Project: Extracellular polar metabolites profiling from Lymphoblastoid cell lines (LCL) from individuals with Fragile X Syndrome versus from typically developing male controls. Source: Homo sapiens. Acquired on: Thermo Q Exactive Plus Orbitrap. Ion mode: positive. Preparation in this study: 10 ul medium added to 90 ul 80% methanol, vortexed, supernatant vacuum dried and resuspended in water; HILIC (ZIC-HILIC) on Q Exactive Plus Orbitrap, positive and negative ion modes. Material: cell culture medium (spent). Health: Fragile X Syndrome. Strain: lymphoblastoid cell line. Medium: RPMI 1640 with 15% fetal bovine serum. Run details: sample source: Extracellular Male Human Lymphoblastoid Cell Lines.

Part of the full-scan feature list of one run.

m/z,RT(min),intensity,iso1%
291.949,8.67,6.9e4,-
179.126,8.67,6.6e4,-
113.103,8.67,6.4e4,-
179.118,8.67,4.5e4,-
116.126,8.69,2.5e5,-
93.045,8.69,2.4e5,-
228.111,8.69,2.2e5,-
181.108,8.69,2.1e5,-
84.042,8.69,1.6e5,-
264.059,8.69,1.3e5,-
89.108,8.69,1.2e5,-
384.114,8.69,1.1e5,-
214.012,8.69,9.8e4,-
180.077,8.69,9.5e4,-
138.066,8.69,9.4e4,-
381.079,8.69,8.1e4,-
193.028,8.69,7.9e4,-
207.998,8.69,7.9e4,-
101.060,8.69,5.9e4,-
519.370,8.69,5.7e4,-
161.128,8.72,3.0e5,-
73.077,8.72,2.8e5,-
868.366,8.72,2.3e5,82
201.017,8.72,1.8e5,-
394.997,8.72,1.8e5,-
139.050,8.72,1.5e5,-
359.049,8.72,1.4e5,-
157.061,8.72,1.4e5,-
148.052,8.72,1.3e5,-
152.082,8.72,1.1e5,-
428.275,8.72,1.1e5,-
145.097,8.72,1.0e5,-
111.069,8.72,1.0e5,-
396.992,8.72,8.7e4,-
126.066,8.72,8.6e4,-
876.878,8.72,7.9e4,-
155.081,8.72,5.7e4,-
564.031,8.72,5.3e4,-
286.033,8.72,4.6e4,-
317.082,8.74,3.0e5,-
